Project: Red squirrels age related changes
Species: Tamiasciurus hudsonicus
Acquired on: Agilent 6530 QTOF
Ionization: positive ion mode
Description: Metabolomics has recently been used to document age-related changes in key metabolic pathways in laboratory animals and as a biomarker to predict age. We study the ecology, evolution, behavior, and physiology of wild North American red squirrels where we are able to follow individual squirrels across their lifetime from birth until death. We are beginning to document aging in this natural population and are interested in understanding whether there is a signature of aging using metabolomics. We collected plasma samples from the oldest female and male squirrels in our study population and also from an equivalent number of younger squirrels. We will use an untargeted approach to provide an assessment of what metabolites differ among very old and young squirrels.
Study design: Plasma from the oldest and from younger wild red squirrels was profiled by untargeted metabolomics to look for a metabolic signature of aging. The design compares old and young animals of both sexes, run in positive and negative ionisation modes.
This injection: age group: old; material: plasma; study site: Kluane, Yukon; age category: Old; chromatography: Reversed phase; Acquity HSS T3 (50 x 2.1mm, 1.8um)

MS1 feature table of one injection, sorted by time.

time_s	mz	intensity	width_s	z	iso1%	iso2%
1281	349.235	5.8e3	5	1	24	-
1281	325.238	4.5e3	5	-	-	-
1281	529.350	3.9e3	7	1	40	-
1281	847.446	3.8e3	4	1	55	-
1281	663.466	2.9e3	4	1	44	-
1281	413.268	7.3e3	4	1	25	-
1282	427.282	9.9e3	4	1	24	-
1282	158.998	7.3e3	36	-	-	-
1282	113.964	2.6e3	35	-	-	-
1283	635.414	6.2e3	5	1	44	15
1283	372.345	4.0e3	4	-	-	-
1283	128.987	4.5e3	35	-	-	-
1284	110.009	4.0e3	35	-	-	-
1285	468.309	1.1e4	4	1	33	8
1285	490.290	6.1e3	4	-	-	-
1285	182.984	5.6e3	35	-	-	-
1285	172.975	4.6e3	35	-	-	-
1285	492.311	4.1e3	4	-	-	-
1285	531.365	1.9e4	4	1	37	9
1286	335.218	4.3e3	3	-	-	-
1287	271.227	3.7e3	5	-	-	-
1287	395.276	3.4e3	4	1	29	-
1287	280.237	2.7e3	3	-	-	-
1288	255.232	1.3e4	4	1	21	-
1288	297.242	9.6e3	5	1	23	-
1288	480.309	7.1e3	4	1	33	-
1288	502.293	4.2e3	4	-	-	-
1288	370.294	3.7e3	4	-	-	-
1288	237.220	3.4e3	8	-	-	-
1288	247.227	7.8e3	4	-	-	-
1289	405.263	5.6e3	4	1	23	20
1289	345.208	3.2e3	3	-	-	-
1289	635.416	8.4e3	4	1	42	-
1289	351.250	3.0e3	8	-	-	-
1290	343.132	3.8e3	4	-	-	-
1290	379.249	3.3e3	7	-	-	-
1290	380.256	3.2e3	5	1	42	-
1291	557.382	9.2e3	3	1	40	-
1291	421.235	8.2e3	4	1	23	-
1291	167.013	6.5e3	35	-	-	-
1291	373.238	5.3e3	6	1	29	-
1291	517.387	3.4e3	4	-	-	-
1291	249.183	3.0e3	8	-	-	-
1291	126.982	5.9e3	35	-	-	-
1291	399.251	3.9e3	4	-	-	-
1291	225.185	3.6e3	4	-	-	-
1292	515.368	4.8e3	3	1	42	-
1292	97.969	4.3e3	35	-	-	-
1293	471.380	1.6e4	3	1	29	-
1293	427.284	7.9e3	4	1	32	-
1293	398.362	4.5e3	3	1	34	-
1293	777.404	4.2e3	7	1	53	16
1293	561.380	3.5e3	6	1	35	-
1294	339.195	1.3e4	5	1	22	-
1294	492.309	3.5e3	6	-	-	-
1294	299.203	3.4e3	4	-	-	-
1294	293.210	1.7e4	4	1	20	-
1294	207.174	4.9e3	4	1	19	-
1294	253.216	4.4e3	4	1	16	-
1294	351.248	3.1e3	8	-	-	-
1295	475.306	5.8e3	6	1	31	-
1295	307.229	5.5e3	8	-	-	-
1296	443.263	8.5e3	8	1	27	-
1296	255.229	4.7e3	6	-	-	-
1296	455.334	4.4e3	3	-	-	-
1297	513.355	9.7e3	4	1	32	-
1297	251.168	3.5e3	2	-	-	-
1297	301.216	8.3e3	7	-	-	-
1297	305.176	7.1e3	4	1	21	-
1297	140.961	3.2e3	28	-	-	-
1298	305.239	3.5e3	4	-	-	-
1298	343.225	1.3e4	9	1	27	-
1298	527.334	3.9e3	6	1	47	-
1298	368.352	3.6e3	4	-	-	-
1298	263.198	3.2e3	8	-	-	-
1299	253.632	1.4e4	4	2	27	-
1299	357.262	1.4e4	3	1	21	-
1299	287.237	4.4e3	4	1	24	-
1299	337.244	2.8e3	4	-	-	-
1300	440.314	1.5e4	4	1	26	-
1300	462.297	5.9e3	4	1	35	-
1300	503.334	4.3e3	4	1	39	-
1301	542.323	1.6e4	4	1	37	9
1301	341.210	9.5e3	6	1	25	-
1301	564.307	7.5e3	4	1	39	-
1302	325.216	7.3e3	2	1	25	-
1302	255.232	4.9e3	4	1	23	-
1302	511.338	3.2e3	6	-	-	-
1302	351.186	1.4e4	4	-	-	-
1302	399.240	3.5e3	4	-	-	-
1303	313.237	1.3e4	3	-	-	-
1303	401.287	1.1e4	4	1	23	-
1303	278.639	9.6e3	4	2	32	-
1303	337.232	6.8e3	4	1	16	21
1303	351.247	5.4e3	10	-	-	-
1303	309.238	5.3e3	3	1	32	-
1303	330.264	5.1e3	3	-	-	-
1303	580.273	3.1e3	4	-	-	-
1303	293.209	1.4e4	4	1	19	-
1304	266.640	7.8e3	4	2	25	-
